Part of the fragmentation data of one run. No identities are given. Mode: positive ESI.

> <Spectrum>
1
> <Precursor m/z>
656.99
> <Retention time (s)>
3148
| m/z | int |
| ---: | ---: |
| 227.2004 | 100 |
| 175.1329 | 73 |
| 290.2840 | 39 |
| 278.2839 | 33 |
| 233.1746 | 32 |
| 157.1224 | 30 |
| 228.2039 | 14 |
| 292.2993 | 10 |
| 149.0234 | 10 |
| 223.0636 | 9 |
| 156.0324 | 9 |
| 291.2167 | 9 |
| 307.2630 | 9 |
| 291.2860 | 8 |
| 176.1365 | 7 |
| 462.1887 | 7 |
| 159.1380 | 7 |
| 279.2866 | 6 |

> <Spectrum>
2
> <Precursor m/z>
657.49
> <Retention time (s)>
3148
| m/z | int |
| ---: | ---: |
| 227.2005 | 100 |
| 175.1330 | 84 |
| 157.1224 | 34 |
| 233.1747 | 34 |
| 290.2841 | 32 |
| 278.2841 | 30 |
| 228.2040 | 17 |
| 307.2627 | 15 |
| 292.2992 | 13 |
| 291.2873 | 11 |
| 156.0328 | 10 |
| 223.0634 | 8 |
| 159.1377 | 7 |
| 291.2169 | 7 |
| 149.0233 | 7 |
| 176.1366 | 7 |
| 376.2518 | 7 |
| 234.1771 | 6 |

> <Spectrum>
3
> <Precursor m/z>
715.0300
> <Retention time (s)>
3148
| m/z | int |
| ---: | ---: |
| 227.2004 | 100 |
| 357.1877 | 58 |
| 175.1329 | 50 |
| 494.1927 | 34 |
| 343.1716 | 28 |
| 493.1862 | 27 |
| 193.0681 | 22 |
| 195.0838 | 22 |
| 495.1980 | 21 |
| 233.1746 | 21 |
| 522.2614 | 20 |
| 271.1150 | 20 |
| 157.1223 | 20 |
| 358.1928 | 17 |
| 184.0733 | 17 |
| 149.0233 | 16 |
| 465.1911 | 15 |
| 466.1962 | 13 |

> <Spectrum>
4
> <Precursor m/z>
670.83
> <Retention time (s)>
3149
| m/z | int |
| ---: | ---: |
| 227.2003 | 100 |
| 446.3472 | 55 |
| 175.1329 | 33 |
| 236.1492 | 31 |
| 149.0233 | 31 |
| 460.3629 | 29 |
| 428.3365 | 19 |
| 447.3510 | 16 |
| 442.3512 | 15 |
| 157.1224 | 13 |
| 233.1748 | 13 |
| 461.3659 | 8 |
| 299.0611 | 7 |
| 290.2837 | 7 |
| 225.0423 | 6 |
| 359.0274 | 6 |
| 285.0085 | 6 |
| 223.0638 | 6 |

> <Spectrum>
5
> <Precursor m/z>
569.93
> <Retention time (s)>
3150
| m/z | int |
| ---: | ---: |
| 311.2941 | 100 |
| 227.2004 | 53 |
| 175.1329 | 21 |
| 312.2973 | 19 |
| 228.2041 | 12 |
| 157.1225 | 11 |
| 233.1747 | 7 |
| 133.0858 | 6 |
| 149.0231 | 6 |
| 122.0813 | 5 |
| 278.2836 | 4 |
| 264.2679 | 4 |
| 459.3035 | 4 |
| 313.2722 | 4 |
| 457.2869 | 3 |
| 283.2627 | 3 |
| 567.5590 | 3 |
| 328.2840 | 2 |

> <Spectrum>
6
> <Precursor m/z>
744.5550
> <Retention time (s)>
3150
| m/z | int |
| ---: | ---: |
| 184.0733 | 100 |
| 59.0500 | 13 |
| 86.0970 | 11 |
| 185.0767 | 6 |
| 124.9999 | 5 |
| 60.0816 | 3 |
| 87.0447 | 2 |
| 57.0344 | 2 |

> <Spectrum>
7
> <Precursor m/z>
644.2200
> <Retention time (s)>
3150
| m/z | int |
| ---: | ---: |
| 175.1330 | 100 |
| 278.2841 | 99 |
| 157.1223 | 44 |
| 500.4822 | 35 |
| 233.1749 | 32 |
| 292.2997 | 26 |
| 255.2311 | 25 |
| 262.2526 | 23 |
| 279.2876 | 22 |
| 227.2008 | 20 |
| 264.2685 | 18 |
| 280.2618 | 16 |
| 501.4856 | 16 |
| 133.0860 | 15 |
| 149.0232 | 14 |
| 184.0736 | 12 |
| 307.2636 | 10 |
| 176.1363 | 10 |

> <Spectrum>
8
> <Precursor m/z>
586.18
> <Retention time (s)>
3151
| m/z | int |
| ---: | ---: |
| 227.2004 | 100 |
| 283.2628 | 22 |
| 199.1692 | 18 |
| 228.2038 | 18 |
| 175.1329 | 17 |
| 472.3054 | 15 |
| 474.3128 | 13 |
| 471.3010 | 11 |
| 255.2317 | 8 |
| 157.1223 | 8 |
| 130.1592 | 8 |
| 530.3760 | 7 |
| 233.1743 | 5 |
| 415.2391 | 5 |
| 475.3165 | 4 |
| 416.2429 | 4 |
| 380.2729 | 4 |
| 418.2495 | 4 |

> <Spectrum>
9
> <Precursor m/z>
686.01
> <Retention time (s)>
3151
| m/z | int |
| ---: | ---: |
| 460.3628 | 100 |
| 236.1490 | 44 |
| 442.3521 | 39 |
| 461.3663 | 37 |
| 443.3555 | 15 |
| 175.1330 | 13 |
| 149.0233 | 12 |
| 144.1019 | 7 |
| 227.2004 | 6 |
| 462.3687 | 6 |
| 290.2839 | 6 |
| 359.0279 | 5 |
| 237.1524 | 5 |
| 233.1742 | 5 |
| 157.1222 | 5 |
| 285.0092 | 4 |
| 355.0698 | 4 |
| 299.0607 | 3 |

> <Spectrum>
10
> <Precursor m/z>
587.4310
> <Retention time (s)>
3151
| m/z | int |
| ---: | ---: |
| 283.2629 | 100 |
| 227.2003 | 87 |
| 199.1693 | 79 |
| 175.1330 | 70 |
| 474.3129 | 51 |
| 228.2037 | 49 |
| 255.2314 | 36 |
| 157.1224 | 34 |
| 130.1591 | 27 |
| 530.3764 | 26 |
| 233.1752 | 22 |
| 284.2661 | 18 |
| 475.3155 | 16 |
| 418.2491 | 14 |
| 133.0860 | 12 |
| 380.2716 | 12 |
| 149.0235 | 11 |
| 531.3785 | 11 |

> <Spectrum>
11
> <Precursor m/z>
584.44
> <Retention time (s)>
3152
| m/z | int |
| ---: | ---: |
| 227.2004 | 100 |
| 471.3019 | 49 |
| 472.3055 | 18 |
| 228.2038 | 16 |
| 415.2394 | 13 |
| 474.3129 | 9 |
| 175.1329 | 8 |
| 530.3748 | 6 |
| 527.3652 | 5 |
| 416.2423 | 4 |
| 130.1592 | 4 |
| 149.0232 | 3 |
| 473.3096 | 3 |
| 157.1221 | 3 |
| 233.1746 | 3 |
| 418.2501 | 3 |
| 278.2838 | 2 |
| 528.3679 | 2 |

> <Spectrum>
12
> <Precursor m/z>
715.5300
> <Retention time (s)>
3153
| m/z | int |
| ---: | ---: |
| 227.2004 | 100 |
| 357.1880 | 69 |
| 175.1329 | 44 |
| 184.0733 | 28 |
| 193.0681 | 26 |
| 493.1860 | 24 |
| 494.1940 | 23 |
| 495.1977 | 22 |
| 343.1722 | 22 |
| 358.1932 | 21 |
| 195.0838 | 20 |
| 271.1151 | 17 |
| 157.1223 | 16 |
| 149.0232 | 15 |
| 233.1744 | 15 |
| 522.2585 | 14 |
| 520.2996 | 13 |
| 328.1842 | 13 |

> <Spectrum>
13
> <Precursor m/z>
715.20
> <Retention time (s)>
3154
| m/z | int |
| ---: | ---: |
| 227.2005 | 100 |
| 357.1880 | 56 |
| 175.1329 | 52 |
| 184.0733 | 25 |
| 233.1743 | 21 |
| 193.0682 | 21 |
| 157.1223 | 19 |
| 494.1926 | 18 |
| 493.1861 | 18 |
| 195.0836 | 17 |
| 149.0233 | 16 |
| 343.1721 | 16 |
| 495.2002 | 16 |
| 358.1925 | 15 |
| 271.1151 | 13 |
| 522.2617 | 12 |
| 520.2995 | 10 |
| 328.1851 | 10 |

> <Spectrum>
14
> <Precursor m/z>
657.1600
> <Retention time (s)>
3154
| m/z | int |
| ---: | ---: |
| 227.2005 | 100 |
| 175.1330 | 63 |
| 233.1746 | 34 |
| 290.2841 | 31 |
| 157.1223 | 27 |
| 278.2840 | 25 |
| 228.2037 | 16 |
| 292.2992 | 11 |
| 223.0635 | 8 |
| 291.2866 | 7 |
| 176.1362 | 7 |
| 512.4815 | 7 |
| 307.2626 | 6 |
| 257.2255 | 6 |
| 279.2874 | 6 |
| 149.0232 | 6 |
| 173.1328 | 5 |
| 225.0422 | 5 |

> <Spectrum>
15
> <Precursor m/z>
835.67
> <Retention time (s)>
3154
| m/z | int |
| ---: | ---: |
| 227.2004 | 100 |
| 309.2784 | 90 |
| 310.2816 | 23 |
| 228.2037 | 18 |
| 299.0612 | 10 |
| 285.0094 | 9 |
| 355.0695 | 9 |
| 359.0279 | 8 |
| 283.2630 | 5 |
| 225.0428 | 4 |
| 356.0704 | 4 |
| 300.0620 | 3 |
| 311.2860 | 3 |
| 223.0632 | 3 |
| 184.0731 | 3 |
| 360.0273 | 3 |
| 357.0680 | 2 |
| 255.2320 | 2 |

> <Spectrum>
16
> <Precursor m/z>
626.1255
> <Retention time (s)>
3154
| m/z | int |
| ---: | ---: |
| 227.2004 | 100 |
| 175.1329 | 30 |
| 149.0234 | 24 |
| 157.1222 | 13 |
| 233.1746 | 11 |
| 355.0696 | 10 |
| 285.0096 | 9 |
| 299.0610 | 7 |
| 359.0271 | 6 |
| 255.2313 | 5 |
| 283.2638 | 5 |
| 133.0860 | 4 |
| 223.0627 | 4 |
| 225.0424 | 4 |
| 291.2159 | 3 |
| 184.0733 | 3 |
| 159.1380 | 3 |
| 176.1365 | 2 |

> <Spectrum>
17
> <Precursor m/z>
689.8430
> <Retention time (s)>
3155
| m/z | int |
| ---: | ---: |
| 290.2840 | 100 |
| 278.2840 | 96 |
| 551.5035 | 63 |
| 175.1329 | 47 |
| 149.0233 | 28 |
| 233.1746 | 20 |
| 157.1224 | 19 |
| 292.2995 | 17 |
| 291.2876 | 17 |
| 304.2996 | 15 |
| 279.2876 | 14 |
| 227.2004 | 12 |
| 184.0736 | 11 |
| 537.4861 | 9 |
| 547.4716 | 9 |
| 549.4874 | 9 |
| 307.2623 | 7 |
| 255.2317 | 6 |

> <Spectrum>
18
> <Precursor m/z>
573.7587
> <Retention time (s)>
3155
| m/z | int |
| ---: | ---: |
| 175.1330 | 100 |
| 157.1223 | 49 |
| 233.1747 | 36 |
| 312.2975 | 26 |
| 311.2942 | 19 |
| 227.2003 | 17 |
| 149.0233 | 16 |
| 133.0861 | 16 |
| 176.1365 | 11 |
| 228.2039 | 11 |
| 159.1378 | 11 |
| 413.2672 | 10 |
| 283.2612 | 9 |
| 284.2663 | 8 |
| 426.8004 | 8 |
| 478.3283 | 7 |
| 251.1849 | 6 |
| 182.1900 | 6 |

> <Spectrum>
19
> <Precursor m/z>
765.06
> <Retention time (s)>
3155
| m/z | int |
| ---: | ---: |
| 255.2317 | 100 |
| 184.0734 | 94 |
| 577.5192 | 36 |
| 175.1330 | 26 |
| 256.2350 | 19 |
| 167.0341 | 12 |
| 233.1747 | 10 |
| 307.2628 | 9 |
| 575.5037 | 8 |
| 227.2007 | 8 |
| 313.2740 | 7 |
| 549.4875 | 6 |
| 578.5231 | 6 |
| 583.4714 | 6 |
| 299.0617 | 5 |
| 576.5109 | 4 |
| 478.3292 | 4 |
| 185.0770 | 4 |

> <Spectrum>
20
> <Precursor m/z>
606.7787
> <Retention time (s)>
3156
| m/z | int |
| ---: | ---: |
| 175.1329 | 100 |
| 283.2628 | 62 |
| 199.1693 | 46 |
| 157.1223 | 41 |
| 233.1745 | 36 |
| 133.0860 | 36 |
| 227.2004 | 31 |
| 284.2661 | 25 |
| 255.2320 | 16 |
| 149.0233 | 16 |
| 169.0261 | 15 |
| 184.0734 | 13 |
| 309.2777 | 12 |
| 200.1724 | 12 |
| 238.2525 | 11 |
| 171.1382 | 11 |
| 159.1381 | 8 |
| 291.2170 | 8 |

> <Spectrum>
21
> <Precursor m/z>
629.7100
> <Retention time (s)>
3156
| m/z | int |
| ---: | ---: |
| 227.2005 | 100 |
| 309.2786 | 51 |
| 199.1693 | 46 |
| 175.1329 | 23 |
| 228.2039 | 17 |
| 149.0233 | 11 |
| 157.1223 | 10 |
| 310.2825 | 9 |
| 233.1744 | 9 |
| 200.1725 | 5 |
| 133.0862 | 3 |
| 355.0699 | 3 |
| 499.3230 | 3 |
| 299.0616 | 3 |
| 555.3904 | 3 |
| 176.1364 | 2 |
| 285.0102 | 2 |
| 517.3282 | 2 |

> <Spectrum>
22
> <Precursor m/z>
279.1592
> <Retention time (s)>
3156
| m/z | int |
| ---: | ---: |
| 149.0233 | 100 |
| 179.0001 | 59 |
| 118.9429 | 28 |
| 160.9895 | 27 |
| 136.9532 | 25 |
| 57.0707 | 15 |
| 150.0266 | 10 |
| 90.9482 | 4 |
| 180.0026 | 3 |
| 117.9460 | 3 |
| 177.0049 | 3 |
| 141.0005 | 2 |
| 219.0476 | 2 |
| 72.9378 | 2 |

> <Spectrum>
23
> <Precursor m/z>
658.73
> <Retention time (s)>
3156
| m/z | int |
| ---: | ---: |
| 278.2839 | 100 |
| 175.1329 | 100 |
| 227.2004 | 76 |
| 290.2840 | 66 |
| 233.1746 | 39 |
| 292.2995 | 38 |
| 157.1223 | 37 |
| 228.2040 | 23 |
| 264.2685 | 20 |
| 291.2872 | 17 |
| 307.2627 | 16 |
| 184.0735 | 15 |
| 173.1327 | 15 |
| 376.2507 | 13 |
| 156.0324 | 13 |
| 357.2430 | 13 |
| 149.0235 | 10 |
| 176.1365 | 10 |

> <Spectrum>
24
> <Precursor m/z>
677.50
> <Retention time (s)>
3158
| m/z | int |
| ---: | ---: |
| 537.4876 | 100 |
| 278.2840 | 56 |
| 292.2994 | 39 |
| 538.4907 | 36 |
| 175.1329 | 24 |
| 290.2838 | 18 |
| 279.2873 | 16 |
| 283.2628 | 16 |
| 535.4712 | 11 |
| 157.1223 | 11 |
| 233.1748 | 10 |
| 293.3028 | 10 |
| 291.2872 | 9 |
| 264.2684 | 8 |
| 151.1481 | 6 |
| 536.4753 | 5 |
| 313.2737 | 5 |
| 184.0736 | 5 |

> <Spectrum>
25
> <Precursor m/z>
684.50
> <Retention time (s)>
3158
| m/z | int |
| ---: | ---: |
| 460.3629 | 100 |
| 442.3523 | 39 |
| 236.1490 | 34 |
| 461.3662 | 29 |
| 443.3556 | 12 |
| 144.1019 | 5 |
| 462.3688 | 4 |
| 237.1526 | 4 |
| 175.1328 | 3 |

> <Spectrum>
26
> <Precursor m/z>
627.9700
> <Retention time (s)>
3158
| m/z | int |
| ---: | ---: |
| 227.2005 | 100 |
| 175.1330 | 19 |
| 228.2039 | 15 |
| 149.0234 | 11 |
| 157.1223 | 8 |
| 309.2783 | 7 |
| 233.1744 | 6 |
| 355.0699 | 6 |
| 199.1693 | 6 |
| 285.0097 | 5 |
| 299.0612 | 5 |
| 133.0860 | 3 |
| 359.0283 | 3 |
| 499.3238 | 3 |
| 223.0635 | 3 |
| 225.0430 | 2 |

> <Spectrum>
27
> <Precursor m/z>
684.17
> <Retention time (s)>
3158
| m/z | int |
| ---: | ---: |
| 460.3629 | 100 |
| 442.3523 | 41 |
| 236.1491 | 32 |
| 461.3661 | 29 |
| 443.3554 | 12 |
| 144.1019 | 5 |
| 462.3687 | 3 |
| 237.1522 | 3 |
| 175.1327 | 3 |

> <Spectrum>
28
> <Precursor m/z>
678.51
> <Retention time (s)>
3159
| m/z | int |
| ---: | ---: |
| 537.4877 | 100 |
| 538.4911 | 44 |
| 278.2840 | 42 |
| 292.2995 | 35 |
| 283.2623 | 22 |
| 175.1331 | 17 |
| 279.2875 | 11 |
| 157.1223 | 11 |
| 293.3032 | 9 |
| 535.4742 | 8 |
| 539.4957 | 8 |
| 290.2836 | 8 |
| 233.1746 | 7 |
| 184.0735 | 6 |
| 313.2722 | 6 |
| 227.2004 | 6 |
| 151.1482 | 5 |
| 282.2787 | 5 |

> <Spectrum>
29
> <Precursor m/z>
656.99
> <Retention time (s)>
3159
| m/z | int |
| ---: | ---: |
| 227.2005 | 100 |
| 175.1329 | 64 |
| 233.1746 | 31 |
| 290.2842 | 26 |
| 157.1224 | 25 |
| 278.2837 | 20 |
| 292.2998 | 14 |
| 223.0632 | 13 |
| 228.2036 | 12 |
| 176.1365 | 8 |
| 418.3539 | 8 |
| 149.0233 | 8 |
| 225.0421 | 7 |
| 291.2156 | 7 |
| 307.2628 | 7 |
| 356.0692 | 6 |
| 355.0692 | 6 |
| 357.0666 | 5 |

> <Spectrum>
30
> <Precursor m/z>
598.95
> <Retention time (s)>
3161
| m/z | int |
| ---: | ---: |
| 175.1329 | 100 |
| 471.3018 | 84 |
| 157.1223 | 49 |
| 233.1746 | 39 |
| 255.2316 | 38 |
| 227.2005 | 29 |
| 527.3658 | 26 |
| 149.0233 | 22 |
| 309.2782 | 20 |
| 403.2031 | 14 |
| 133.0860 | 12 |
| 311.2940 | 11 |
| 279.1956 | 10 |
| 176.1364 | 9 |
| 481.3324 | 9 |
| 159.1378 | 9 |
| 291.2154 | 8 |
| 256.2356 | 8 |

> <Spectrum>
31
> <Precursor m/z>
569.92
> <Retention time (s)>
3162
| m/z | int |
| ---: | ---: |
| 283.2628 | 100 |
| 227.2004 | 87 |
| 175.1329 | 31 |
| 311.2941 | 24 |
| 284.2661 | 18 |
| 228.2039 | 17 |
| 157.1223 | 16 |
| 149.0233 | 11 |
| 233.1747 | 9 |
| 133.0859 | 8 |
| 313.2733 | 7 |
| 328.2828 | 5 |
| 422.8031 | 5 |
| 312.2967 | 5 |
| 457.2867 | 5 |
| 278.2848 | 4 |
| 459.3038 | 4 |
| 118.0947 | 4 |

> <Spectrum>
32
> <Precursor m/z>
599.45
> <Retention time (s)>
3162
| m/z | int |
| ---: | ---: |
| 175.1329 | 100 |
| 471.3024 | 91 |
| 157.1224 | 49 |
| 227.2005 | 45 |
| 255.2318 | 36 |
| 233.1743 | 35 |
| 527.3654 | 26 |
| 149.0233 | 24 |
| 472.3058 | 24 |
| 133.0860 | 15 |
| 481.3345 | 15 |
| 403.2047 | 14 |
| 279.1953 | 13 |
| 176.1364 | 11 |
| 311.2919 | 10 |
| 159.1378 | 10 |
| 309.2774 | 10 |
| 528.3693 | 10 |

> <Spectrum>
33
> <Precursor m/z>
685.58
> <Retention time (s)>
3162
| m/z | int |
| ---: | ---: |
| 460.3630 | 100 |
| 442.3525 | 42 |
| 236.1491 | 40 |
| 461.3663 | 36 |
| 685.5802 | 35 |
| 443.3556 | 15 |
| 462.3680 | 6 |
| 144.1019 | 6 |
| 237.1523 | 5 |
| 175.1328 | 2 |
| 309.2776 | 2 |

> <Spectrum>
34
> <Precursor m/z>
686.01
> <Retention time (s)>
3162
| m/z | int |
| ---: | ---: |
| 460.3631 | 100 |
| 442.3524 | 44 |
| 236.1491 | 38 |
| 461.3663 | 35 |
| 443.3562 | 14 |
| 462.3687 | 7 |
| 144.1019 | 6 |
| 237.1526 | 4 |
| 175.1331 | 3 |
| 444.3602 | 2 |

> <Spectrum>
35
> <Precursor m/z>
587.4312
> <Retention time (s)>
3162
| m/z | int |
| ---: | ---: |
| 175.1330 | 100 |
| 227.2005 | 95 |
| 228.2039 | 61 |
| 283.2622 | 42 |
| 157.1223 | 41 |
| 199.1692 | 39 |
| 474.3126 | 34 |
| 233.1742 | 31 |
| 255.2317 | 28 |
| 296.2935 | 26 |
| 133.0862 | 26 |
| 278.2841 | 19 |
| 478.3296 | 18 |
| 149.0233 | 16 |
| 418.2532 | 13 |
| 176.1362 | 13 |
| 475.3165 | 13 |
| 264.0646 | 12 |

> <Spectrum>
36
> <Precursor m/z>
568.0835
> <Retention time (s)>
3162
| m/z | int |
| ---: | ---: |
| 227.2005 | 100 |
| 283.2629 | 59 |
| 175.1330 | 19 |
| 311.2944 | 15 |
| 228.2038 | 13 |
| 157.1223 | 12 |
| 566.5537 | 10 |
| 313.2731 | 8 |
| 399.1174 | 7 |
| 278.2841 | 7 |
| 149.0232 | 6 |
| 425.8274 | 6 |
| 233.1746 | 5 |
| 457.2855 | 5 |
| 264.2682 | 5 |
| 343.0554 | 5 |
| 133.0860 | 4 |
| 121.1014 | 4 |

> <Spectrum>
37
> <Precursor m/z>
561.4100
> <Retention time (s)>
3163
| m/z | int |
| ---: | ---: |
| 175.1329 | 100 |
| 413.2656 | 89 |
| 399.2553 | 55 |
| 233.1745 | 42 |
| 157.1224 | 41 |
| 478.3297 | 18 |
| 303.2780 | 18 |
| 251.0459 | 18 |
| 173.0780 | 17 |
| 545.3751 | 17 |
| 301.1404 | 16 |
| 381.2439 | 16 |
| 400.2582 | 15 |
| 307.2735 | 14 |
| 309.2889 | 14 |
| 171.0992 | 13 |
| 464.3112 | 13 |
| 175.0755 | 12 |

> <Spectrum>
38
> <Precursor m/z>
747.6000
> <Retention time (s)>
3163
| m/z | int |
| ---: | ---: |
| 184.0734 | 100 |
| 255.2317 | 59 |
| 256.2350 | 11 |
| 185.0769 | 10 |
| 311.2579 | 4 |
| 312.2612 | 4 |
| 186.0777 | 2 |
| 283.2626 | 2 |
| 175.1332 | 2 |

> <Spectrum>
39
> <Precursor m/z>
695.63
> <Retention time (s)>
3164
| m/z | int |
| ---: | ---: |
| 278.2839 | 100 |
| 460.3629 | 46 |
| 472.3630 | 42 |
| 162.1124 | 40 |
| 677.6186 | 33 |
| 552.5066 | 32 |
| 236.1490 | 30 |
| 264.2682 | 29 |
| 292.2995 | 25 |
| 279.2873 | 22 |
| 590.5507 | 20 |
| 442.3522 | 20 |
| 175.1329 | 19 |
| 678.6216 | 18 |
| 454.3524 | 17 |
| 695.6296 | 15 |
| 336.3258 | 14 |
| 144.1019 | 12 |

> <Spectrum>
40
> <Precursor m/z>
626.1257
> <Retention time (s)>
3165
| m/z | int |
| ---: | ---: |
| 227.2005 | 100 |
| 175.1329 | 25 |
| 149.0235 | 13 |
| 157.1223 | 12 |
| 355.0695 | 9 |
| 285.0094 | 8 |
| 299.0616 | 8 |
| 233.1746 | 8 |
| 283.2630 | 5 |
| 359.0268 | 4 |
| 223.0635 | 4 |
| 133.0862 | 4 |
| 225.0426 | 3 |
| 184.0735 | 3 |
| 255.2328 | 3 |
| 159.1380 | 3 |
| 176.1361 | 3 |
| 356.0715 | 2 |

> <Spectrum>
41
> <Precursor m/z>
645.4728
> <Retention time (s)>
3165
| m/z | int |
| ---: | ---: |
| 535.3337 | 100 |
| 591.3967 | 16 |
| 175.1330 | 14 |
| 479.2719 | 12 |
| 157.1224 | 6 |
| 233.1743 | 4 |
| 227.2002 | 3 |
| 149.0234 | 2 |
| 269.2478 | 2 |

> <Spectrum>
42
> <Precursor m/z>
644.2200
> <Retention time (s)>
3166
| m/z | int |
| ---: | ---: |
| 175.1330 | 100 |
| 278.2835 | 50 |
| 157.1224 | 40 |
| 233.1745 | 32 |
| 227.2009 | 27 |
| 255.2321 | 22 |
| 133.0861 | 16 |
| 292.3004 | 14 |
| 184.0735 | 14 |
| 159.1381 | 12 |
| 269.2470 | 12 |
| 279.2868 | 12 |
| 149.0235 | 11 |
| 264.2680 | 10 |
| 500.4841 | 10 |
| 515.3206 | 10 |
| 502.4958 | 8 |
| 478.3312 | 5 |

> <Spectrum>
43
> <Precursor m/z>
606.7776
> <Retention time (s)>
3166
| m/z | int |
| ---: | ---: |
| 133.0860 | 100 |
| 175.1329 | 98 |
| 239.1486 | 45 |
| 157.1224 | 43 |
| 184.0733 | 34 |
| 233.1747 | 31 |
| 227.2005 | 27 |
| 177.1119 | 21 |
| 255.2318 | 16 |
| 149.0233 | 13 |
| 309.2784 | 10 |
| 283.2622 | 10 |
| 478.3305 | 10 |
| 169.0262 | 10 |
| 195.1227 | 9 |
| 151.0969 | 9 |
| 171.1378 | 9 |
| 199.1692 | 9 |

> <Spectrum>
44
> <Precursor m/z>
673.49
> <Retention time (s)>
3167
| m/z | int |
| ---: | ---: |
| 227.2005 | 100 |
| 290.2840 | 45 |
| 278.2840 | 31 |
| 228.2038 | 18 |
| 233.1746 | 11 |
| 264.2683 | 7 |
| 291.2875 | 7 |
| 292.2996 | 6 |
| 279.2874 | 5 |
| 304.2997 | 5 |
| 307.2630 | 4 |
| 291.2164 | 3 |
| 388.2487 | 2 |
| 255.2317 | 2 |
| 199.1690 | 2 |
| 299.0608 | 2 |
| 376.2523 | 2 |

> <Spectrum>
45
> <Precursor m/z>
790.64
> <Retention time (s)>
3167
| m/z | int |
| ---: | ---: |
| 227.2005 | 100 |
| 309.2786 | 85 |
| 310.2818 | 19 |
| 228.2038 | 15 |
| 184.0734 | 14 |
| 283.2630 | 11 |
| 311.2930 | 7 |
| 255.2316 | 5 |
| 199.1693 | 5 |
| 175.1332 | 3 |
| 307.2629 | 2 |

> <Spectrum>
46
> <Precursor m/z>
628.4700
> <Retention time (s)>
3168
| m/z | int |
| ---: | ---: |
| 227.2005 | 100 |
| 175.1330 | 18 |
| 228.2039 | 16 |
| 149.0234 | 12 |
| 157.1224 | 8 |
| 355.0697 | 6 |
| 233.1746 | 6 |
| 299.0612 | 5 |
| 285.0092 | 5 |
| 309.2777 | 3 |
| 199.1694 | 3 |
| 133.0862 | 3 |
| 283.2629 | 3 |
| 356.0699 | 2 |
| 359.0281 | 2 |
| 184.0734 | 2 |
| 357.0676 | 2 |
| 176.1361 | 2 |

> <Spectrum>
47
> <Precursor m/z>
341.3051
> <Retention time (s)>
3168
| m/z | int |
| ---: | ---: |
| 57.0708 | 100 |
| 71.0863 | 85 |
| 85.1018 | 54 |
| 69.0706 | 52 |
| 83.0862 | 46 |
| 97.1017 | 45 |
| 95.0861 | 42 |
| 81.0706 | 38 |
| 109.1016 | 29 |
| 98.9846 | 23 |
| 55.0552 | 21 |
| 111.1172 | 20 |
| 89.0604 | 20 |
| 88.0763 | 19 |
| 67.0551 | 17 |
| 121.1016 | 17 |
| 102.0920 | 15 |
| 135.1171 | 14 |

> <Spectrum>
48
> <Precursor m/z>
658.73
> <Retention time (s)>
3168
| m/z | int |
| ---: | ---: |
| 175.1330 | 100 |
| 227.2005 | 82 |
| 278.2840 | 47 |
| 233.1746 | 42 |
| 157.1223 | 41 |
| 290.2837 | 38 |
| 292.2995 | 27 |
| 228.2039 | 23 |
| 264.2686 | 16 |
| 563.3782 | 13 |
| 184.0733 | 12 |
| 505.3341 | 12 |
| 447.2919 | 12 |
| 307.2631 | 11 |
| 149.0231 | 10 |
| 621.4178 | 10 |
| 159.1381 | 9 |
| 176.1366 | 9 |

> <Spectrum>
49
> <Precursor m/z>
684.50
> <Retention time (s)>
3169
| m/z | int |
| ---: | ---: |
| 460.3630 | 100 |
| 442.3524 | 42 |
| 236.1491 | 35 |
| 461.3663 | 31 |
| 443.3557 | 13 |
| 144.1019 | 5 |
| 462.3684 | 5 |
| 237.1527 | 4 |

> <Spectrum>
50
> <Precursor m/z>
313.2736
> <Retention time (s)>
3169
| m/z | int |
| ---: | ---: |
| 57.0708 | 100 |
| 71.0863 | 70 |
| 91.0547 | 60 |
| 69.0707 | 55 |
| 95.0861 | 45 |
| 85.1018 | 43 |
| 83.0861 | 39 |
| 89.0603 | 33 |
| 81.0705 | 32 |
| 97.1017 | 29 |
| 149.0235 | 25 |
| 109.1017 | 24 |
| 225.0428 | 23 |
| 121.0651 | 17 |
| 67.0550 | 17 |
| 57.0344 | 15 |
| 55.0552 | 15 |
| 121.1015 | 13 |

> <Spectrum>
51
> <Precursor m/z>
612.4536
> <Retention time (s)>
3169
| m/z | int |
| ---: | ---: |
| 227.2005 | 100 |
| 175.1330 | 35 |
| 285.0094 | 27 |
| 355.0696 | 23 |
| 299.0616 | 18 |
| 157.1224 | 17 |
| 233.1745 | 15 |
| 228.2038 | 12 |
| 356.0706 | 11 |
| 239.0945 | 9 |
| 286.0093 | 8 |
| 357.0688 | 7 |
| 149.0235 | 7 |
| 133.0862 | 7 |
| 184.0732 | 6 |
| 225.0426 | 6 |
| 223.0633 | 6 |
| 287.0067 | 5 |

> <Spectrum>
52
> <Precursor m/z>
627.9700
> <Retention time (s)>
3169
| m/z | int |
| ---: | ---: |
| 227.2004 | 100 |
| 228.2037 | 14 |
| 175.1329 | 14 |
| 149.0234 | 13 |
| 157.1223 | 8 |
| 355.0682 | 5 |
| 299.0620 | 5 |
| 233.1738 | 5 |
| 285.0104 | 4 |
| 184.0734 | 3 |
| 133.0861 | 3 |
| 359.0270 | 2 |
| 283.2626 | 2 |
| 356.0701 | 2 |
| 357.0713 | 2 |

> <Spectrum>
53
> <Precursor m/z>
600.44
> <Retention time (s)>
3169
| m/z | int |
| ---: | ---: |
| 175.1329 | 100 |
| 157.1224 | 47 |
| 471.3016 | 40 |
| 233.1745 | 37 |
| 255.2317 | 34 |
| 149.0235 | 22 |
| 375.1702 | 18 |
| 472.3063 | 15 |
| 527.3653 | 14 |
| 184.0731 | 14 |
| 227.2002 | 12 |
| 300.2970 | 12 |
| 299.2930 | 12 |
| 133.0862 | 11 |
| 313.2729 | 11 |
| 176.1366 | 10 |
| 478.3291 | 10 |
| 419.2588 | 10 |

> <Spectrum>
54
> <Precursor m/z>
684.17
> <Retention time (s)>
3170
| m/z | int |
| ---: | ---: |
| 460.3631 | 100 |
| 442.3526 | 40 |
| 236.1492 | 34 |
| 461.3664 | 28 |
| 443.3558 | 12 |
| 144.1020 | 5 |
| 462.3683 | 3 |
| 237.1527 | 3 |

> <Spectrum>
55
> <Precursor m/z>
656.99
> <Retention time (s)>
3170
| m/z | int |
| ---: | ---: |
| 227.2005 | 100 |
| 175.1330 | 63 |
| 233.1747 | 28 |
| 157.1224 | 26 |
| 290.2839 | 19 |
| 228.2039 | 16 |
| 278.2840 | 13 |
| 292.2996 | 13 |
| 223.0637 | 9 |
| 149.0233 | 7 |
| 225.0427 | 6 |
| 307.2619 | 6 |
| 159.1379 | 6 |
| 176.1366 | 6 |
| 264.2687 | 6 |
| 355.0696 | 5 |
| 291.2162 | 5 |
| 418.3520 | 5 |

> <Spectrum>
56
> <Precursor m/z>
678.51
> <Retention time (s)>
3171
| m/z | int |
| ---: | ---: |
| 537.4875 | 100 |
| 283.2627 | 54 |
| 278.2841 | 40 |
| 538.4908 | 40 |
| 549.3127 | 40 |
| 292.2994 | 38 |
| 605.3756 | 33 |
| 175.1329 | 25 |
| 550.3157 | 18 |
| 493.2503 | 17 |
| 535.4717 | 17 |
| 606.3776 | 14 |
| 157.1225 | 13 |
| 284.2661 | 12 |
| 279.2881 | 11 |
| 661.4359 | 11 |
| 184.0734 | 10 |
| 536.4750 | 9 |

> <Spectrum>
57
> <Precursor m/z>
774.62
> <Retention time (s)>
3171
| m/z | int |
| ---: | ---: |
| 227.2005 | 100 |
| 309.2785 | 92 |
| 310.2819 | 23 |
| 228.2038 | 18 |
| 184.0734 | 8 |
| 311.2855 | 3 |

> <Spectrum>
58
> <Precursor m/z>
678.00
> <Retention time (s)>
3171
| m/z | int |
| ---: | ---: |
| 537.4879 | 100 |
| 283.2628 | 48 |
| 278.2840 | 41 |
| 549.3130 | 40 |
| 538.4909 | 37 |
| 292.2997 | 35 |
| 605.3756 | 29 |
| 175.1330 | 23 |
| 535.4727 | 19 |
| 493.2494 | 17 |
| 550.3164 | 17 |
| 606.3796 | 14 |
| 279.2873 | 11 |
| 536.4767 | 11 |
| 661.4367 | 10 |
| 157.1225 | 10 |
| 233.1747 | 9 |
| 184.0732 | 9 |

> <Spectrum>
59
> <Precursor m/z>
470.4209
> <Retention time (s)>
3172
| m/z | int |
| ---: | ---: |
| 106.0503 | 100 |
| 59.0500 | 50 |
| 60.0452 | 43 |
| 88.0399 | 15 |
| 71.0863 | 12 |
| 95.0861 | 11 |
| 57.0707 | 11 |
| 87.0446 | 11 |
| 81.0705 | 9 |
| 85.1018 | 8 |
| 57.0344 | 8 |
| 117.0914 | 7 |
| 83.0861 | 7 |
| 109.1016 | 7 |
| 69.0707 | 6 |
| 97.1017 | 6 |
| 89.0602 | 4 |
| 123.1170 | 4 |

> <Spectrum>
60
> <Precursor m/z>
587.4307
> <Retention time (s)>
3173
| m/z | int |
| ---: | ---: |
| 227.2005 | 100 |
| 175.1329 | 65 |
| 228.2039 | 65 |
| 296.2945 | 36 |
| 157.1222 | 30 |
| 233.1748 | 21 |
| 278.2840 | 21 |
| 133.0860 | 20 |
| 478.3285 | 20 |
| 474.3131 | 18 |
| 568.5299 | 15 |
| 255.2313 | 14 |
| 282.2789 | 14 |
| 314.3069 | 13 |
| 149.0234 | 12 |
| 199.1701 | 11 |
| 184.0735 | 10 |
| 413.2656 | 9 |

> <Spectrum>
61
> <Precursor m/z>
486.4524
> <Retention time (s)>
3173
| m/z | int |
| ---: | ---: |
| 104.0711 | 100 |
| 122.0815 | 92 |
| 59.0500 | 68 |
| 468.4409 | 53 |
| 89.0603 | 23 |
| 71.0863 | 20 |
| 86.0607 | 20 |
| 56.0504 | 19 |
| 57.0344 | 18 |
| 57.0707 | 18 |
| 87.0447 | 17 |
| 469.4450 | 17 |
| 95.0861 | 15 |
| 81.0705 | 15 |
| 85.1018 | 12 |
| 109.1017 | 11 |
| 69.0707 | 10 |
| 83.0861 | 10 |

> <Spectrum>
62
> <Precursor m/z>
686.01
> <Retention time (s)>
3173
| m/z | int |
| ---: | ---: |
| 460.3630 | 100 |
| 442.3525 | 41 |
| 236.1491 | 38 |
| 461.3663 | 33 |
| 443.3558 | 13 |
| 462.3692 | 7 |
| 237.1524 | 6 |
| 144.1019 | 5 |
| 444.3575 | 2 |

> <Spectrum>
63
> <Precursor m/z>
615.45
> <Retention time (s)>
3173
| m/z | int |
| ---: | ---: |
| 375.1716 | 100 |
| 227.2005 | 80 |
| 175.1330 | 56 |
| 431.2343 | 40 |
| 233.1747 | 23 |
| 376.1752 | 19 |
| 228.2041 | 16 |
| 299.2940 | 9 |
| 319.1089 | 9 |
| 294.2787 | 9 |
| 184.0734 | 9 |
| 478.3292 | 8 |
| 432.2378 | 8 |
| 572.5397 | 8 |
| 277.2161 | 7 |
| 580.5324 | 7 |
| 357.0681 | 6 |
| 487.2943 | 6 |

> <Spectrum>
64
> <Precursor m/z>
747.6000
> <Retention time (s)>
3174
| m/z | int |
| ---: | ---: |
| 184.0733 | 100 |
| 283.2628 | 24 |
| 255.2316 | 21 |
| 227.2004 | 21 |
| 185.0768 | 11 |
| 284.2661 | 5 |
| 256.2352 | 4 |
| 228.2039 | 4 |

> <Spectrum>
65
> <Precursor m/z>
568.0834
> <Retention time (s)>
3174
| m/z | int |
| ---: | ---: |
| 311.2941 | 100 |
| 227.2004 | 50 |
| 175.1330 | 11 |
| 283.2628 | 8 |
| 157.1223 | 6 |
| 228.2038 | 6 |
| 566.5536 | 4 |
| 233.1746 | 4 |
| 149.0233 | 4 |
| 121.1013 | 4 |
| 399.1170 | 3 |
| 123.1171 | 3 |
| 135.1164 | 3 |
| 278.2833 | 3 |
| 264.2683 | 3 |
| 149.1325 | 3 |
| 422.8006 | 3 |
| 133.0860 | 2 |

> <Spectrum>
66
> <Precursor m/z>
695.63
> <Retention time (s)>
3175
| m/z | int |
| ---: | ---: |
| 278.2840 | 100 |
| 162.1125 | 41 |
| 677.6190 | 36 |
| 264.2683 | 36 |
| 460.3631 | 30 |
| 472.3634 | 23 |
| 590.5508 | 22 |
| 279.2876 | 22 |
| 678.6210 | 20 |
| 236.1491 | 18 |
| 336.3257 | 16 |
| 633.6295 | 14 |
| 292.2998 | 14 |
| 695.6294 | 13 |
| 175.1329 | 13 |
| 442.3527 | 12 |
| 352.3202 | 11 |
| 454.3523 | 10 |

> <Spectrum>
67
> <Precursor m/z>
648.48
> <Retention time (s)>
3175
| m/z | int |
| ---: | ---: |
| 535.3337 | 100 |
| 536.3368 | 44 |
| 591.3964 | 21 |
| 592.3991 | 14 |
| 479.2725 | 11 |
| 233.1744 | 10 |
| 537.3391 | 9 |
| 480.2761 | 5 |
| 184.0738 | 4 |
| 227.2001 | 4 |
| 593.3995 | 3 |
| 255.2319 | 3 |
| 278.2841 | 2 |

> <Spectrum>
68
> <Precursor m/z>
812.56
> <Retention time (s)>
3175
| m/z | int |
| ---: | ---: |
| 313.2735 | 100 |
| 551.5023 | 29 |
| 314.2767 | 20 |
| 184.0734 | 14 |
| 239.2369 | 13 |
| 552.5063 | 12 |
| 175.1331 | 7 |
| 257.2475 | 5 |
| 227.2004 | 5 |
| 191.0008 | 4 |
| 199.1694 | 4 |
| 307.2630 | 4 |
| 233.1750 | 4 |
| 283.2630 | 3 |
| 550.5565 | 3 |
| 299.0615 | 3 |
| 240.2404 | 3 |
| 478.3298 | 2 |

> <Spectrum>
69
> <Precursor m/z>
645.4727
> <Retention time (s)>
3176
| m/z | int |
| ---: | ---: |
| 535.3337 | 100 |
| 591.3969 | 17 |
| 175.1330 | 15 |
| 479.2734 | 13 |
| 157.1224 | 6 |
| 233.1742 | 5 |
| 149.0236 | 4 |
| 227.2005 | 3 |
| 536.3363 | 3 |
| 515.3223 | 3 |
| 184.0731 | 2 |

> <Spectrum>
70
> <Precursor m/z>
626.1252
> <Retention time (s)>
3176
| m/z | int |
| ---: | ---: |
| 227.2005 | 100 |
| 175.1329 | 22 |
| 149.0233 | 15 |
| 157.1223 | 9 |
| 355.0697 | 8 |
| 285.0094 | 8 |
| 233.1747 | 8 |
| 299.0615 | 6 |
| 283.2631 | 5 |
| 359.0283 | 4 |
| 133.0862 | 4 |
| 184.0735 | 4 |
| 223.0635 | 3 |
| 356.0702 | 3 |
| 225.0425 | 3 |
| 167.0341 | 3 |
| 569.4107 | 2 |
| 291.2170 | 2 |

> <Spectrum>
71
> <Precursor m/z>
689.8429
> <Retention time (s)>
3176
| m/z | int |
| ---: | ---: |
| 551.5032 | 100 |
| 175.1330 | 91 |
| 290.2840 | 79 |
| 278.2840 | 67 |
| 149.0234 | 60 |
| 549.4878 | 53 |
| 292.2996 | 40 |
| 233.1747 | 38 |
| 157.1224 | 35 |
| 304.2997 | 32 |
| 184.0734 | 31 |
| 687.5858 | 30 |
| 462.3696 | 26 |
| 463.3715 | 25 |
| 227.2004 | 23 |
| 537.4876 | 23 |
| 550.4911 | 20 |
| 291.2874 | 18 |

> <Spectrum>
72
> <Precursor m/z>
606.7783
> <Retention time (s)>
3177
| m/z | int |
| ---: | ---: |
| 175.1329 | 100 |
| 133.0861 | 89 |
| 239.1487 | 45 |
| 157.1224 | 42 |
| 233.1748 | 36 |
| 184.0733 | 35 |
| 227.2005 | 20 |
| 177.1123 | 19 |
| 149.0235 | 15 |
| 309.2782 | 13 |
| 169.0261 | 13 |
| 171.1379 | 12 |
| 176.1363 | 11 |
| 283.2631 | 9 |
| 195.1226 | 9 |
| 159.1382 | 9 |
| 151.0964 | 9 |
| 255.2316 | 9 |

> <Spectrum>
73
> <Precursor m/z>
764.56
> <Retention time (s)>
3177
| m/z | int |
| ---: | ---: |
| 283.2629 | 100 |
| 227.2005 | 89 |
| 255.2316 | 32 |
| 284.2662 | 20 |
| 228.2039 | 15 |
| 256.2353 | 5 |
| 184.0735 | 3 |

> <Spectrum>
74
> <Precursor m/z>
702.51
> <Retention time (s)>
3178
| m/z | int |
| ---: | ---: |
| 700.5990 | 100 |
| 475.3821 | 58 |
| 476.3852 | 50 |
| 236.1491 | 39 |
| 561.4874 | 33 |
| 461.3663 | 32 |
| 462.3693 | 25 |
| 699.5969 | 25 |
| 237.1525 | 22 |
| 457.3718 | 21 |
| 474.3789 | 19 |
| 175.1330 | 18 |
| 227.2004 | 18 |
| 184.0734 | 18 |
| 458.3746 | 17 |
| 562.4905 | 16 |
| 443.3562 | 15 |
| 355.0693 | 14 |

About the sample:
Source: Theonella swinhoei
MS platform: Q Exactive
Preparation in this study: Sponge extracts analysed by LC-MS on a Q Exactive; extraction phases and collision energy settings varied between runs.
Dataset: Theonella swinhoei (white chemotype)
Repository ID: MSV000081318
